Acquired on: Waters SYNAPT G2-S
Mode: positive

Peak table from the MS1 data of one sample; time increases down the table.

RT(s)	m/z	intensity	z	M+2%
244	435.2535	1.7e3	1	-
244	188.9372	5.4e2	-	-
244	187.1262	4.6e2	-	-
244	143.9811	2.9e2	-	-
249	575.5022	3.0e3	-	-
249	661.5911	2.7e3	-	-
249	579.4910	2.1e3	-	-
249	723.3587	1.8e3	-	-
249	723.1102	1.4e3	-	-
249	479.7517	1.1e3	-	-
249	142.9660	1.0e3	-	-
249	188.9394	5.7e2	-	-
249	237.9377	4.0e2	-	-
249	331.1708	3.8e2	-	-
249	741.0374	3.0e2	-	-
249	145.9301	2.2e2	-	-
249	218.8658	2.0e2	-	-
253	552.0287	8.9e2	-	-
253	730.0408	7.6e2	-	-
253	179.9169	7.4e2	-	-
253	365.1048	5.8e2	-	-
253	664.6380	5.1e2	-	-
253	192.9290	4.8e2	-	-
253	124.9646	4.0e2	-	-
253	108.9618	3.5e2	-	-
253	185.9261	3.3e2	-	-
253	693.6351	3.0e2	-	-
257	602.8177	1.6e3	-	-
257	114.9713	1.2e3	-	-
257	602.6478	9.3e2	3	-
257	124.9561	4.7e2	-	-
257	215.8876	4.2e2	-	-
257	173.9302	3.5e2	-	-
257	206.9475	2.7e2	-	-
257	285.8796	2.7e2	-	-
257	833.7451	2.1e2	-	-
257	135.0446	1.6e2	-	-
261	115.9643	2.3e3	-	-
261	258.8853	3.7e2	-	-
264	277.1011	1.9e3	-	-
264	157.0848	1.9e3	-	-
264	138.9895	6.3e2	-	-
264	782.7696	3.8e2	-	-
264	414.2635	3.3e2	-	-
269	171.1012	4.2e3	-	-
269	413.2638	3.5e3	1	-
269	257.1352	1.0e3	-	-
269	301.0732	9.2e2	-	-
273	479.2798	1.1e3	-	-
273	170.0959	1.0e3	-	-
273	310.9357	4.2e2	-	-
273	665.3492	3.2e2	-	-
273	193.1307	3.2e2	-	-
277	117.9350	1.2e3	-	-
277	291.8583	4.9e2	-	-
277	140.9945	4.0e2	-	-
277	210.9307	3.7e2	-	-
277	162.9386	3.0e2	-	-
277	174.1277	2.8e2	-	-
277	158.1177	2.8e2	-	-
277	110.9609	2.8e2	-	-
277	270.8899	2.5e2	-	-
281	135.9920	4.9e2	-	-
281	197.9174	4.3e2	-	-
281	582.0554	2.3e2	-	-
286	236.9375	2.0e3	-	-
286	158.9611	1.6e3	-	-
286	690.6539	1.1e3	-	-
286	217.8604	3.4e2	-	-
286	749.3843	3.1e2	-	-
286	234.9398	2.5e2	-	-
286	185.8842	2.5e2	-	-
286	126.9602	2.2e2	-	-
286	231.9585	1.7e2	-	-
289	112.9561	2.2e3	-	-
289	141.9833	1.4e3	-	-
289	309.9356	1.3e3	-	-
289	597.8098	7.7e2	-	-
289	114.9658	5.4e2	-	-
289	241.8828	4.5e2	-	-
289	193.9300	4.3e2	-	-
289	164.9200	2.6e2	-	-
289	642.8984	2.6e2	-	-
289	218.8655	2.6e2	-	-
289	144.9921	2.4e2	-	-
289	296.9026	2.3e2	-	-
289	177.9477	2.3e2	-	-
289	772.2884	2.1e2	-	-
289	105.9629	1.5e2	-	-
293	597.9815	1.0e3	-	-
293	597.8212	7.4e2	-	-
293	717.5764	7.3e2	-	-
293	375.1965	4.3e2	-	-
293	717.7793	3.6e2	-	-
293	493.2615	3.0e2	-	-
293	143.9591	2.6e2	-	-
293	837.7190	2.2e2	-	-
297	218.9273	2.2e3	1	12
297	126.9715	1.5e3	-	-
297	197.9143	5.4e2	-	-
